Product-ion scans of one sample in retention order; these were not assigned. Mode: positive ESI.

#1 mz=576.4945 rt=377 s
> 85.067 <18>
> 163.046 <13>
> 219.153 <65>
> 220.156 <20>
> 259.147 <17>
> 270.299 <14>
> 274.081 <16>
> 298.297 <36>
> 299.306 <36>
> 305.187 <14>
> 310.296 <14>
> 379.199 <15>
> 573.337 <13>
> 576.495 <100>

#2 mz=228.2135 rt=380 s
> 97.026 <5>
> 107.024 <5>
> 113.040 <8>
> 146.053 <5>
> 148.058 <5>
> 184.051 <100>
> 185.052 <11>
> 185.072 <7>
> 186.054 <6>
> 187.062 <6>
> 189.091 <5>

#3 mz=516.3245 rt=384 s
> 202.098 <26>
> 203.091 <16>
> 228.076 <12>
> 230.100 <13>
> 248.109 <35>
> 261.092 <12>
> 266.120 <35>
> 344.173 <26>
> 345.175 <10>
> 404.192 <21>
> 405.197 <12>
> 456.300 <42>
> 513.349 <9>
> 516.322 <100>

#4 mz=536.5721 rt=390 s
> 122.032 <4>
> 133.054 <4>
> 252.248 <4>
> 264.250 <5>
> 269.323 <4>
> 281.278 <6>
> 282.264 <45>
> 282.304 <9>
> 283.267 <10>
> 284.279 <14>
> 285.288 <7>
> 299.290 <7>
> 437.239 <4>
> 536.574 <100>

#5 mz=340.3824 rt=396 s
> 175.036 <7>
> 184.051 <8>
> 188.045 <7>
> 210.085 <5>
> 268.280 <5>
> 282.154 <6>
> 289.109 <8>
> 296.142 <11>
> 317.673 <8>
> 324.305 <13>
> 325.312 <7>
> 336.720 <6>
> 338.330 <8>
> 340.382 <100>

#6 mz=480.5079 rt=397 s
> 124.984 <4>
> 189.031 <4>
> 197.058 <6>
> 205.112 <5>
> 209.170 <4>
> 228.207 <4>
> 229.210 <4>
> 244.208 <4>
> 256.246 <15>
> 270.268 <6>
> 270.296 <4>
> 455.156 <4>
> 463.092 <4>
> 480.508 <100>

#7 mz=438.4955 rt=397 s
> 91.020 <4>
> 111.086 <8>
> 119.056 <4>
> 123.055 <4>
> 150.108 <5>
> 163.076 <5>
> 184.083 <4>
> 214.232 <11>
> 242.265 <10>
> 291.188 <4>
> 291.715 <4>
> 294.304 <4>
> 341.302 <5>
> 438.494 <100>

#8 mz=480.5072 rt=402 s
> 102.053 <8>
> 131.006 <4>
> 140.183 <4>
> 228.215 <6>
> 236.258 <4>
> 254.266 <6>
> 256.243 <7>
> 257.240 <4>
> 270.261 <6>
> 284.277 <4>
> 459.713 <4>
> 464.511 <5>
> 478.307 <4>
> 480.508 <100>

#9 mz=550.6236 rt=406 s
> 137.029 <8>
> 146.862 <9>
> 177.103 <8>
> 236.102 <19>
> 295.178 <8>
> 297.162 <7>
> 298.336 <11>
> 323.185 <7>
> 377.200 <7>
> 378.413 <7>
> 421.234 <8>
> 489.319 <8>
> 534.551 <7>
> 550.622 <100>

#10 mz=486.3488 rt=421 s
> 93.035 <5>
> 121.069 <6>
> 133.071 <5>
> 149.031 <6>
> 177.085 <7>
> 222.091 <8>
> 241.197 <6>
> 262.061 <7>
> 262.088 <23>
> 305.119 <6>
> 374.218 <37>
> 375.221 <22>
> 417.245 <7>
> 486.350 <100>

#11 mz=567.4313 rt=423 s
> 202.094 <24>
> 237.090 <19>
> 248.112 <100>
> 264.249 <31>
> 266.118 <79>
> 267.134 <24>
> 281.276 <35>
> 282.262 <78>
> 282.293 <30>
> 309.316 <24>
> 310.293 <73>
> 327.324 <21>
> 328.325 <26>
> 564.629 <20>

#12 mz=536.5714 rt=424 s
> 85.061 <3>
> 130.106 <3>
> 250.241 <4>
> 262.235 <5>
> 263.244 <4>
> 270.296 <7>
> 281.020 <3>
> 282.263 <7>
> 283.271 <4>
> 284.282 <11>
> 284.319 <6>
> 299.292 <4>
> 520.571 <4>
> 536.572 <100>

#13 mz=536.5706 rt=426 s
> 85.061 <5>
> 135.977 <6>
> 262.237 <30>
> 263.243 <7>
> 264.256 <9>
> 266.238 <6>
> 270.301 <8>
> 281.249 <8>
> 282.263 <32>
> 284.280 <7>
> 299.288 <11>
> 475.285 <6>
> 495.301 <6>
> 536.571 <100>

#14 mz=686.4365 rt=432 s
> 113.099 <4>
> 184.050 <23>
> 185.055 <6>
> 265.227 <4>
> 315.169 <4>
> 377.864 <4>
> 494.542 <4>
> 497.268 <7>
> 498.279 <6>
> 519.201 <4>
> 553.318 <4>
> 617.517 <4>
> 684.250 <4>
> 686.435 <100>

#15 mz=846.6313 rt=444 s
> 86.060 <17>
> 107.047 <10>
> 146.952 <10>
> 184.049 <100>
> 213.084 <12>
> 363.280 <10>
> 393.192 <11>
> 478.322 <13>
> 641.494 <11>
> 782.609 <11>
> 784.515 <10>
> 787.564 <15>
> 802.503 <11>
> 827.627 <10>

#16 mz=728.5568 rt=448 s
> 86.064 <13>
> 104.072 <11>
> 106.082 <12>
> 109.073 <13>
> 184.051 <100>
> 184.082 <14>
> 289.187 <15>
> 339.277 <40>
> 363.281 <22>
> 364.250 <12>
> 364.285 <16>
> 592.748 <13>
> 619.003 <12>
> 658.871 <11>

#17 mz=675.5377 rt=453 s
> 83.044 <13>
> 124.966 <12>
> 129.072 <21>
> 134.987 <12>
> 142.023 <13>
> 184.051 <100>
> 257.112 <13>
> 276.125 <13>
> 298.720 <13>
> 337.100 <19>
> 350.062 <14>
> 406.819 <14>
> 478.742 <14>
> 564.277 <13>

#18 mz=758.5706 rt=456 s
> 90.941 <15>
> 103.948 <14>
> 184.050 <100>
> 185.049 <12>
> 243.106 <12>
> 258.130 <17>
> 302.121 <13>
> 378.189 <12>
> 432.913 <13>
> 503.093 <12>
> 530.175 <13>
> 605.339 <14>
> 633.804 <21>
> 670.803 <12>

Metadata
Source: Homo sapiens
Acquired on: maXis
Material: sputum
Method: C18 reversed-phase, positive ESI, maXis qTOF
Dataset: Cross Sectional CF Sputum Samples
